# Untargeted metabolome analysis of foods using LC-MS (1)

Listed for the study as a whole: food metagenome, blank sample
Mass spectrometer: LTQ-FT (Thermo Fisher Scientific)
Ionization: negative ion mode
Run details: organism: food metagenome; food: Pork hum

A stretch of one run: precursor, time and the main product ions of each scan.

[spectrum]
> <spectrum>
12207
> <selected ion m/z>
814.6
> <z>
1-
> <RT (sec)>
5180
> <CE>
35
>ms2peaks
504.3  100
295.3  45
279.3  37
277.3  4
755.6  4

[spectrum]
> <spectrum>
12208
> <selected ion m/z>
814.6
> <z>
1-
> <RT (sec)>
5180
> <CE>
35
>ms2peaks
504.4  100
295.3  44
279.2  43
505.3  24
280.3  8
296.3  8
277.2  8

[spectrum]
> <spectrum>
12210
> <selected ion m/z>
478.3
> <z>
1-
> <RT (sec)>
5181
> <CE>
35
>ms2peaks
281.3  100

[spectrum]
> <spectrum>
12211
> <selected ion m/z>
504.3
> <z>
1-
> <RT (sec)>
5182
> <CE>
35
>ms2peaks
279.3  100
242.1  2

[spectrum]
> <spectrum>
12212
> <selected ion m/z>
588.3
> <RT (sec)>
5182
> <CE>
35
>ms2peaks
528.3  100

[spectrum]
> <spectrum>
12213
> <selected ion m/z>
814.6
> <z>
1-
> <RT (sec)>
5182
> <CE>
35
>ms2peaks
504.4  100
279.3  52
295.3  38
505.4  29
280.3  10
296.4  8
277.5  5
756.5  3
755.5  3

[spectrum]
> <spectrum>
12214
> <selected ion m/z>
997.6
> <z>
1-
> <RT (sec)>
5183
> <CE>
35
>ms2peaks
478.4  100
479.4  15
281.2  14
505.9  2

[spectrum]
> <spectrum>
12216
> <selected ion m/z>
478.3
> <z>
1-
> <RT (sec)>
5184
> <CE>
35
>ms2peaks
281.3  100

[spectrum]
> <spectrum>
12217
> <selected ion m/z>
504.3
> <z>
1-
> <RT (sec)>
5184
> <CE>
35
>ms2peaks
279.2  100
468.3  2

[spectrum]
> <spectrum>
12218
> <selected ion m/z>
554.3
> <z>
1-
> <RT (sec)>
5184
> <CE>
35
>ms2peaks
504.3  100
493.4  2

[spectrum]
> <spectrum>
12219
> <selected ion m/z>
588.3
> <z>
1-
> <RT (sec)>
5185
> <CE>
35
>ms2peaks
528.3  100

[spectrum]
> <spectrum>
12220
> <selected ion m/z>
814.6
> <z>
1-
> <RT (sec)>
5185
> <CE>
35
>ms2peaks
504.4  100
279.3  41
505.4  40
295.3  31
280.3  13
296.3  12
756.6  5
277.2  4

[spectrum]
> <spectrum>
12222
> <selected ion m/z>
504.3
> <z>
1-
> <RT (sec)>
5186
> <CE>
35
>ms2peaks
279.3  100
468.1  2

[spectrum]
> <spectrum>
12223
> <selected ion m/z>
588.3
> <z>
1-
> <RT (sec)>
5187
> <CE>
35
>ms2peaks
528.3  100

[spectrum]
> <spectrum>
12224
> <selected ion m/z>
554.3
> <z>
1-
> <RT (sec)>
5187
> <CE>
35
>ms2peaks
504.3  100

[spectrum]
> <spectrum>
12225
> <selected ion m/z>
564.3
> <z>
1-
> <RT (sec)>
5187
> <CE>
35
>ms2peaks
505.3  100
506.3  38
504.4  15

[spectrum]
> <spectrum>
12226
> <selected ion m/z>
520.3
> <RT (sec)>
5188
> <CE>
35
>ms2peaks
433.3  100
484.3  4
152.9  3
501.5  3

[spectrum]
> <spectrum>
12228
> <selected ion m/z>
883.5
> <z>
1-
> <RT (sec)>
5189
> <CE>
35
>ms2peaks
329.2  100
465.3  36
627.5  31
721.5  16
571.5  15
553.3  9
293.3  7
391.2  6
255.3  5
327.3  4
626.4  3
363.3  3
315.1  3
645.6  3
839.4  2
703.4  2
297.1  2
824.4  2

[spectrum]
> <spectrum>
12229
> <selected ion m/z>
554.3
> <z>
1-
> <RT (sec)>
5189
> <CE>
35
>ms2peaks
504.3  100
493.5  3

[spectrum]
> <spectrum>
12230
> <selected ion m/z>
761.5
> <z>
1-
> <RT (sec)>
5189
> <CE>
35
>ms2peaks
743.5  100
329.4  14
293.3  14
695.5  7
375.3  5
295.3  3
633.6  3
311.3  2
631.5  2
357.3  2

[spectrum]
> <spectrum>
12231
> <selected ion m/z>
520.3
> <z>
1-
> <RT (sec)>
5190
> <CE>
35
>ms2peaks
433.4  100
484.2  4
153.0  3
501.4  2

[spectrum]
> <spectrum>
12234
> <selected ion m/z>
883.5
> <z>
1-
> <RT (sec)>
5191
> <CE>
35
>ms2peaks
329.3  100
465.3  43
627.4  38
721.5  16
553.4  16
571.5  14
645.5  8
703.5  8
391.3  8
255.2  7
328.2  6
832.6  5
625.5  5
327.1  4
802.7  3
463.3  3
297.1  2
315.3  2
823.4  2
803.7  2
822.6  2

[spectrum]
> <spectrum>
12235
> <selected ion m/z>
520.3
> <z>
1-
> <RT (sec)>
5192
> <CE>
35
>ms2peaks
433.3  100
152.9  3
415.4  2
501.4  2

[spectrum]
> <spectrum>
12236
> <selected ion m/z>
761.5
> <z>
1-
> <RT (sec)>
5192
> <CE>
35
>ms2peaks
743.5  100
329.3  19
293.2  16
695.6  9
633.5  5
309.3  3
295.3  2
311.4  2
744.7  2
586.5  2

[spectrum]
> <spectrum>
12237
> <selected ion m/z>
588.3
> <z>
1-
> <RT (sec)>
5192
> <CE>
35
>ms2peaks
528.4  100
529.3  26

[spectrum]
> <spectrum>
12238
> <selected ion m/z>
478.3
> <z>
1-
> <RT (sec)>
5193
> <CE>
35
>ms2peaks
281.3  100
282.3  60
214.1  2

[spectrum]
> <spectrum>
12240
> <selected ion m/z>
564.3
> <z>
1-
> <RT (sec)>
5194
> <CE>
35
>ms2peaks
504.3  100
279.4  3

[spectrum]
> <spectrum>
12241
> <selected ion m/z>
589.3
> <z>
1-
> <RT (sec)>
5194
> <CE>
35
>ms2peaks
528.3  100
529.3  22

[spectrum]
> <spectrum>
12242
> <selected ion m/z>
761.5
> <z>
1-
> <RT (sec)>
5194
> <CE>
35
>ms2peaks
743.5  100
329.4  18
293.3  16
695.5  6
309.3  3
295.3  3
633.6  2
375.2  2

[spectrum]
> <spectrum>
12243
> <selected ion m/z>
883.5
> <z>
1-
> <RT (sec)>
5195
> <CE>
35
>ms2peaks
329.3  100
627.3  40
553.3  33
465.3  32
571.5  24
721.6  15
255.3  13
391.3  8
832.6  7
259.0  6
327.4  5
363.4  5
725.5  4
645.5  4
699.6  4
702.9  3
822.3  3
464.1  3
297.2  3
703.8  3
824.3  2
811.6  2
